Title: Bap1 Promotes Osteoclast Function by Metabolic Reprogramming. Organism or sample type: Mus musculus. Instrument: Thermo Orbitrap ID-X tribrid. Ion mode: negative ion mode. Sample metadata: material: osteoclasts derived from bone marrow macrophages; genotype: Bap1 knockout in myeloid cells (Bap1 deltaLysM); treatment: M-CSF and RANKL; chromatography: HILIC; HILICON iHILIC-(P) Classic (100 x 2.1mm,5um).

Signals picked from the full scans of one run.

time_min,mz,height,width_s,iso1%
0.90,267.233,1.6e5,7,-
0.90,173.495,1.4e5,10,-
0.90,163.026,1.4e5,7,-
0.90,94.005,1.3e5,5,-
0.90,760.514,1.2e5,7,39
0.90,367.358,1.2e5,7,-
0.90,225.186,8.8e4,5,-
0.90,301.217,8.7e4,7,-
0.90,239.202,8.5e4,7,-
0.90,861.544,7.8e4,7,-
0.90,287.140,7.0e4,7,-
0.90,70.816,6.1e4,7,-
0.90,119.025,5.8e4,8,-
0.90,881.518,5.6e4,7,-
0.90,70.817,5.4e4,7,-
0.90,758.497,5.3e4,7,-
0.90,315.254,5.2e4,7,-
0.90,128.035,5.2e4,74,-
0.90,229.145,5.1e4,8,-
0.90,325.311,5.1e4,7,-
0.90,360.196,4.7e4,7,-
0.90,301.238,4.4e4,7,-
0.90,297.280,4.2e4,7,-
0.90,417.769,4.1e4,8,-
0.93,171.139,1.4e6,5,8
0.93,93.009,4.2e5,5,-
0.93,143.108,3.5e5,5,12
0.93,185.155,3.2e5,7,-
0.93,885.543,2.8e5,10,-
0.93,249.114,2.2e5,5,-
0.93,883.537,1.7e5,10,-
0.93,357.149,8.4e4,7,-
0.93,155.108,5.9e4,7,-
0.93,197.155,5.1e4,7,-
0.93,241.145,4.9e4,8,-
0.93,285.126,4.4e4,7,-
0.95,112.985,2.6e5,8,-
0.95,129.056,2.5e5,7,-
0.95,524.300,2.3e5,5,26
0.95,169.098,1.2e5,5,-
0.95,619.289,1.1e5,7,-
0.95,331.142,7.5e4,7,-
0.95,126.020,6.5e4,5,-
0.95,106.041,6.1e4,7,-
0.95,307.112,6.1e4,5,-
0.95,187.098,5.2e4,15,-
0.95,621.305,5.0e4,5,-
0.95,270.208,4.9e4,5,-
0.95,185.118,4.8e4,12,-
0.95,145.087,4.3e4,7,-
0.95,181.052,4.0e4,13,-
0.98,242.176,1.5e6,8,13
0.98,321.095,4.4e5,7,11
0.98,599.320,3.2e5,7,26
0.98,597.305,2.0e5,7,28
0.98,129.092,2.0e5,5,-
0.98,171.103,1.8e5,12,10
0.98,107.025,1.3e5,8,-
0.98,748.524,1.1e5,13,58
0.98,571.289,7.2e4,5,-
0.98,142.087,6.9e4,7,-
0.98,163.076,5.8e4,7,-
0.98,172.991,4.5e4,7,-
1.01,115.076,3.8e5,7,-
1.01,388.155,3.0e5,8,21
1.01,114.936,1.9e5,5,-
1.01,748.530,1.6e5,7,40
1.01,722.511,1.3e5,8,41
1.01,764.519,6.3e4,10,46
1.01,749.527,6.2e4,10,63
1.01,132.929,6.2e4,5,-
1.01,165.056,5.5e4,7,-
1.01,766.533,4.9e4,8,50
1.01,189.113,4.8e4,8,-
1.04,157.087,8.6e4,10,-
1.04,155.083,8.1e4,5,-
1.04,228.160,4.9e4,7,-
1.04,282.067,4.7e4,8,-
1.04,128.072,4.1e4,5,-
1.06,200.013,1.3e6,5,7
1.06,353.049,5.8e5,7,15
1.06,130.931,4.8e5,7,-
1.06,116.934,3.0e5,7,-
1.06,343.170,2.1e5,5,19
1.06,135.045,1.3e5,5,-
1.06,300.193,1.1e5,7,15
1.06,214.145,8.3e4,7,-
1.06,233.155,8.1e4,5,-
1.06,372.275,5.7e4,5,-
1.06,115.040,5.5e4,8,-
1.06,135.971,5.0e4,7,-
1.06,173.118,4.8e4,17,-
1.06,712.291,4.2e4,8,-
1.06,443.247,4.1e4,7,-
1.09,374.245,4.1e5,7,20
1.09,528.273,2.4e5,8,19
1.09,205.160,2.1e5,7,15
1.09,389.291,2.0e5,7,22
1.09,336.327,1.9e5,8,23
1.09,301.166,1.7e5,7,-
